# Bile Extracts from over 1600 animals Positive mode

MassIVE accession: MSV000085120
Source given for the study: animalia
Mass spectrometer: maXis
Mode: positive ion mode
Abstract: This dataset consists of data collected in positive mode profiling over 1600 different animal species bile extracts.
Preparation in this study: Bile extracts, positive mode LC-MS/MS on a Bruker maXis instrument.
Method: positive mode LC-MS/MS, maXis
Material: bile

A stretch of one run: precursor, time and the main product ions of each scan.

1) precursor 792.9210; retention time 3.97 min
M/Z | norm. int.
:--- | :---
126.0255 | 3
227.1405 | 3
319.2419 | 3
337.2510 | 21
338.2568 | 6
420.2058 | 2
462.2654 | 100
463.2684 | 25
464.2682 | 8
480.1751 | 3
480.2749 | 25
481.2816 | 11
482.2807 | 4
498.2887 | 12
499.2913 | 5
500.2092 | 10
516.2966 | 3
518.2225 | 5
520.2772 | 3
538.2650 | 8
539.2615 | 4
554.2528 | 6

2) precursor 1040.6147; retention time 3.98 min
M/Z | norm. int.
:--- | :---
337.2504 | 6
462.2665 | 83
463.2699 | 32
464.2721 | 14
465.2664 | 6
480.2756 | 78
481.2801 | 26
482.2752 | 12
498.2877 | 88
499.2904 | 26
500.2901 | 10
516.2981 | 64
517.2994 | 16
518.3022 | 7
520.2711 | 7
533.3202 | 7
538.2823 | 100
539.2805 | 27
540.2778 | 7
1031.5922 | 61
1032.5994 | 40
1033.6012 | 18

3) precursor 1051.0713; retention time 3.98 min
M/Z | norm. int.
:--- | :---
337.2502 | 10
462.1819 | 7
462.2648 | 100
463.2696 | 31
464.2712 | 10
480.2751 | 71
481.2800 | 19
482.2772 | 10
498.2857 | 77
499.2892 | 24
500.2904 | 9
516.3011 | 65
517.3052 | 25
520.2688 | 6
533.3278 | 12
538.2792 | 63
539.2838 | 20
540.2916 | 6
1031.6017 | 35
1032.5751 | 17
1033.5664 | 10
1034.5092 | 8

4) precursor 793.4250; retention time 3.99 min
M/Z | norm. int.
:--- | :---
227.1457 | 3
319.2384 | 4
337.2444 | 22
338.2571 | 6
462.2645 | 100
463.2693 | 30
464.2671 | 10
480.2258 | 6
480.2805 | 33
481.2780 | 7
482.2734 | 3
498.1930 | 3
498.2858 | 14
499.2905 | 5
500.2148 | 15
501.2134 | 4
516.2971 | 6
518.2275 | 4
538.2774 | 10
539.2831 | 3
554.2389 | 7
555.2448 | 3

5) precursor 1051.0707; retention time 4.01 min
M/Z | norm. int.
:--- | :---
337.2546 | 10
462.2672 | 100
463.2701 | 28
464.2679 | 14
480.2791 | 83
481.2808 | 28
482.2698 | 10
498.2878 | 89
499.2858 | 24
500.2670 | 7
500.2915 | 9
516.2940 | 64
517.3030 | 22
518.2982 | 10
533.3235 | 10
538.2808 | 69
539.2836 | 23
1031.5992 | 35
1032.6034 | 21
1033.5243 | 15
1033.5706 | 14
1034.5234 | 8

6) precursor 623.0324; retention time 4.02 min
M/Z | norm. int.
:--- | :---
269.9364 | 5
287.9447 | 4
289.9450 | 6
291.9379 | 4
331.9534 | 13
333.9489 | 4
351.9604 | 7
353.9508 | 5
373.9646 | 5
393.9697 | 24
395.9678 | 4
413.9762 | 16
415.9714 | 12
455.9867 | 19
457.9800 | 5
475.9932 | 22
477.9879 | 38
478.9814 | 5
540.0057 | 100
541.0104 | 12
558.0163 | 36
623.0319 | 94

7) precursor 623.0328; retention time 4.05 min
M/Z | norm. int.
:--- | :---
125.9932 | 4
247.9350 | 4
289.9427 | 5
290.9270 | 4
291.9376 | 5
331.9541 | 11
351.9613 | 8
353.9551 | 4
373.9652 | 4
393.9695 | 20
413.9741 | 13
415.9726 | 15
455.9870 | 17
457.9822 | 7
475.9905 | 23
477.9877 | 41
478.9888 | 4
540.0060 | 100
541.0090 | 11
558.0159 | 32
559.0196 | 5
623.0320 | 93

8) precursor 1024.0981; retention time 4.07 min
M/Z | norm. int.
:--- | :---
337.2487 | 10
462.2662 | 100
463.2711 | 35
464.2816 | 23
465.2869 | 6
466.2706 | 3
480.1654 | 3
480.2747 | 85
481.2864 | 31
482.2853 | 10
483.2871 | 4
498.2868 | 92
499.2930 | 32
500.2783 | 9
516.2983 | 71
517.2231 | 3
517.3047 | 18
518.3068 | 7
519.2952 | 3
538.2134 | 3
538.2868 | 8
1015.5913 | 5

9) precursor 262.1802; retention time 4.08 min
M/Z | norm. int.
:--- | :---
107.0898 | 2
119.0914 | 1
129.0578 | 1
132.0830 | 16
133.0832 | 2
133.1054 | 2
135.1102 | 1
146.0994 | 1
188.1432 | 13
189.1533 | 16
190.1556 | 3
198.1183 | 1
200.1458 | 1
202.1578 | 2
203.1701 | 3
205.1042 | 2
216.1735 | 1
218.1878 | 2
220.1357 | 1
226.1619 | 2
244.1753 | 1
262.1802 | 100

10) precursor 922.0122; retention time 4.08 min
M/Z | norm. int.
:--- | :---
126.0297 | 3
167.0477 | 2
208.0590 | 2
209.1280 | 2
210.1398 | 2
227.1775 | 2
319.2493 | 4
337.2427 | 9
338.2632 | 5
462.2669 | 35
463.2684 | 13
464.2563 | 6
480.2794 | 7
481.2825 | 4
498.2701 | 7
498.3101 | 3
499.2997 | 2
565.9860 | 2
677.9672 | 4
789.9910 | 2
922.0175 | 100

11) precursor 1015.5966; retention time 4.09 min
M/Z | norm. int.
:--- | :---
337.2499 | 9
462.2669 | 100
463.2697 | 35
464.1837 | 3
464.2790 | 24
465.2820 | 6
466.2859 | 3
480.2769 | 73
481.2754 | 15
482.2863 | 15
483.3001 | 4
498.1538 | 2
498.2872 | 87
499.1800 | 3
499.2921 | 24
500.2925 | 10
501.2962 | 3
516.1779 | 2
516.3011 | 54
517.3002 | 16
518.2941 | 6
538.2784 | 7

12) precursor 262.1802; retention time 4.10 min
M/Z | norm. int.
:--- | :---
126.0204 | 1
132.0823 | 15
133.0880 | 1
145.0924 | 1
146.0995 | 2
147.1166 | 1
157.0818 | 1
158.0412 | 1
185.1360 | 2
188.1421 | 8
189.1517 | 16
190.1537 | 2
200.1181 | 1
202.1574 | 1
205.1083 | 6
206.1116 | 1
215.1182 | 1
218.1088 | 1
226.1637 | 1
244.1468 | 1
244.1668 | 1
262.1802 | 100

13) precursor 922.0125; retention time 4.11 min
M/Z | norm. int.
:--- | :---
126.0243 | 3
164.0315 | 2
211.1422 | 2
305.1395 | 2
319.2378 | 2
337.2527 | 10
338.2540 | 3
339.2483 | 2
356.2539 | 2
462.2676 | 46
463.2717 | 10
464.2747 | 4
480.2052 | 2
480.2767 | 10
481.2946 | 3
482.2821 | 2
498.2856 | 8
500.2946 | 2
538.2898 | 2
677.9667 | 3
790.0029 | 3
922.0136 | 100

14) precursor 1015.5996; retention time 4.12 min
M/Z | norm. int.
:--- | :---
126.0250 | 2
208.0609 | 2
227.1812 | 1
319.2361 | 3
337.2517 | 17
338.2599 | 7
339.2689 | 1
352.1522 | 1
462.2657 | 100
463.2709 | 30
464.2694 | 17
465.2825 | 6
466.2812 | 2
480.2774 | 43
481.2796 | 15
482.2870 | 7
498.2886 | 25
499.2903 | 6
500.2932 | 2
516.2900 | 5
517.3100 | 2
538.2763 | 3

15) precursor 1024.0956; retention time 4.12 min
M/Z | norm. int.
:--- | :---
337.2509 | 6
462.2661 | 100
463.2680 | 28
464.2734 | 13
465.2687 | 4
480.1903 | 5
480.2790 | 85
481.2840 | 26
482.2850 | 11
498.2895 | 87
499.2268 | 4
499.2892 | 25
500.2291 | 4
500.2943 | 14
501.2964 | 3
516.2961 | 50
517.3054 | 16
518.3019 | 6
538.2789 | 13
539.2867 | 5
1013.5361 | 3
1013.5916 | 5

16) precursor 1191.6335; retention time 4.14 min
M/Z | norm. int.
:--- | :---
337.2510 | 9
462.2655 | 88
463.2695 | 25
464.2801 | 100
465.2840 | 28
466.2761 | 7
480.2765 | 60
481.2787 | 18
482.2896 | 40
483.2949 | 13
484.2922 | 4
498.2874 | 48
499.2897 | 14
500.3003 | 30
501.3045 | 10
516.2980 | 23
517.3028 | 8
640.3141 | 11
641.3203 | 4
658.3260 | 7
659.3247 | 3
1015.6053 | 6

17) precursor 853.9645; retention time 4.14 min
M/Z | norm. int.
:--- | :---
126.0262 | 2
227.1419 | 2
319.2382 | 2
337.2516 | 12
338.2542 | 5
339.2628 | 1
462.2660 | 100
463.2690 | 32
464.2783 | 49
465.2833 | 18
466.2822 | 5
480.2769 | 53
481.2796 | 14
482.2885 | 17
483.2926 | 5
498.2871 | 31
499.2934 | 10
500.3008 | 8
501.3033 | 2
516.3004 | 14
517.3042 | 6
640.3173 | 3

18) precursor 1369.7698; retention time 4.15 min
M/Z | norm. int.
:--- | :---
462.2687 | 36
463.2760 | 18
464.2843 | 54
465.2822 | 18
480.2777 | 67
481.2847 | 19
482.2880 | 42
498.2849 | 100
499.2930 | 29
500.3031 | 44
501.3015 | 21
516.3004 | 71
517.2986 | 23
536.3028 | 15
572.3172 | 15
658.3345 | 14
698.3120 | 18
999.5925 | 14
1014.5862 | 14
1015.6022 | 23
1016.5855 | 16
1031.5925 | 29

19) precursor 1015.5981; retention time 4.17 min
M/Z | norm. int.
:--- | :---
208.0668 | 2
337.2518 | 14
338.2574 | 3
339.2650 | 2
462.2659 | 100
463.2691 | 29
464.2798 | 55
465.2826 | 19
466.2859 | 6
480.2762 | 46
481.2803 | 14
482.2895 | 12
483.2892 | 3
486.2655 | 2
498.2870 | 24
499.2924 | 7
500.2893 | 4
504.2749 | 2
516.2991 | 12
517.3030 | 3
522.2853 | 8
523.2863 | 3

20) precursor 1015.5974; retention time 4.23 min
M/Z | norm. int.
:--- | :---
337.2548 | 14
338.2544 | 5
339.2664 | 3
462.2662 | 93
463.2687 | 27
464.2812 | 100
465.2844 | 34
466.2824 | 9
480.2756 | 41
481.2802 | 13
482.2896 | 21
483.2974 | 5
498.2869 | 24
499.2905 | 6
500.3004 | 18
501.3052 | 6
504.2719 | 4
516.2952 | 8
522.2850 | 13
523.2878 | 6
524.2861 | 3
1015.5942 | 3

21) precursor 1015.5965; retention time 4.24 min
M/Z | norm. int.
:--- | :---
319.2431 | 2
337.2513 | 12
338.2548 | 3
339.2689 | 4
462.2661 | 75
463.2699 | 24
464.2796 | 100
465.2851 | 30
466.2783 | 10
480.2756 | 32
481.2760 | 10
482.2908 | 24
483.2912 | 6
498.2876 | 18
499.2877 | 6
500.3010 | 18
501.3059 | 6
504.2748 | 4
516.2977 | 6
522.2866 | 13
523.2876 | 6
524.2858 | 3

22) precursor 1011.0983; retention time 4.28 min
M/Z | norm. int.
:--- | :---
462.2656 | 22
463.2682 | 4
464.2815 | 100
465.2849 | 29
466.2822 | 7
480.2766 | 21
481.2802 | 4
482.2914 | 51
483.2936 | 14
484.2926 | 4
498.2872 | 24
500.3024 | 79
501.3042 | 24
502.3024 | 9
504.2754 | 4
516.2988 | 11
522.2852 | 58
523.2894 | 17
524.2919 | 5
999.6041 | 13
1000.6144 | 8
1001.6002 | 5

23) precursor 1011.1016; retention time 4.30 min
M/Z | norm. int.
:--- | :---
462.2677 | 27
463.2675 | 3
464.2819 | 100
465.2838 | 24
466.2805 | 7
480.2756 | 18
481.2823 | 4
482.2924 | 46
483.2943 | 14
484.2936 | 4
498.2872 | 20
500.3018 | 91
501.3068 | 24
502.3052 | 7
504.2757 | 5
516.3001 | 12
522.2861 | 65
523.2876 | 19
524.2864 | 8
999.6044 | 14
1000.6113 | 8
1001.6184 | 6

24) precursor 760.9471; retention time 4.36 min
M/Z | norm. int.
:--- | :---
126.0254 | 2
339.2650 | 3
397.2728 | 7
462.2682 | 5
463.2683 | 2
464.1567 | 2
464.2812 | 100
465.1963 | 2
465.2862 | 27
466.2825 | 11
480.2704 | 2
482.2924 | 15
483.2949 | 3
486.2661 | 10
487.2642 | 3
500.3022 | 13
501.3049 | 4
504.2765 | 22
505.2759 | 7
522.2856 | 68
523.2903 | 21
524.2755 | 6

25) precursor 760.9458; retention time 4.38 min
M/Z | norm. int.
:--- | :---
321.2534 | 2
339.2652 | 3
340.2715 | 2
397.2709 | 6
462.2691 | 4
463.2660 | 2
464.2822 | 100
465.2853 | 32
466.2831 | 7
467.2841 | 3
480.2745 | 3
482.2946 | 15
483.3022 | 4
486.2639 | 7
500.3023 | 16
501.3072 | 3
504.2750 | 23
505.2755 | 6
522.1222 | 2
522.2841 | 74
523.2880 | 22
524.2845 | 8

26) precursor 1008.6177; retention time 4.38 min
M/Z | norm. int.
:--- | :---
462.2657 | 6
464.2814 | 100
465.2843 | 35
466.2827 | 16
467.2851 | 8
480.2756 | 5
482.2914 | 59
483.2975 | 16
484.2933 | 8
485.2985 | 4
498.2870 | 6
500.3030 | 96
501.3080 | 31
502.3079 | 11
503.2937 | 5
504.2755 | 8
522.2845 | 73
523.2883 | 25
524.2887 | 8
999.6066 | 21
1000.6057 | 11
1001.6151 | 5

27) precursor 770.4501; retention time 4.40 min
M/Z | norm. int.
:--- | :---
126.0257 | 4
208.0626 | 3
215.1773 | 5
229.1604 | 3
321.2557 | 4
328.1556 | 3
339.2667 | 14
340.2718 | 3
354.1752 | 2
382.2005 | 3
397.2701 | 2
464.2813 | 100
465.2850 | 26
466.2817 | 7
482.2912 | 7
483.3010 | 2
502.2353 | 7
503.2285 | 4
504.2747 | 2
520.2463 | 2
522.2883 | 2
538.2609 | 2

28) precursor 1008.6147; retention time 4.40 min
M/Z | norm. int.
:--- | :---
462.2664 | 5
464.2809 | 100
465.2849 | 32
466.2842 | 14
467.2834 | 7
480.2758 | 4
482.2920 | 47
483.2927 | 17
484.2943 | 7
485.3007 | 3
498.2982 | 3
500.3021 | 97
501.3062 | 33
502.3071 | 11
503.3074 | 6
504.2767 | 6
522.2847 | 70
523.2877 | 20
524.2909 | 4
999.6058 | 18
1000.6171 | 9
1001.6045 | 5

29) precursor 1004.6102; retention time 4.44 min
M/Z | norm. int.
:--- | :---
126.0243 | 1
339.2671 | 4
340.2716 | 2
464.2810 | 100
465.2845 | 79
466.2821 | 33
467.2835 | 7
468.2858 | 1
482.2916 | 19
483.2954 | 16
484.2923 | 7
485.2949 | 2
500.3018 | 17
501.3054 | 14
502.3044 | 7
503.3041 | 2
1000.6094 | 1
1001.6043 | 1

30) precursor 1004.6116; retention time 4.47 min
M/Z | norm. int.
:--- | :---
126.0239 | 1
321.2585 | 1
339.2672 | 4
340.2714 | 3
464.2812 | 100
465.2847 | 79
466.2827 | 35
467.2839 | 8
468.2876 | 1
482.2916 | 19
483.2959 | 16
484.2942 | 7
485.2939 | 2
500.3028 | 16
501.3059 | 14
502.3031 | 6
503.3047 | 2
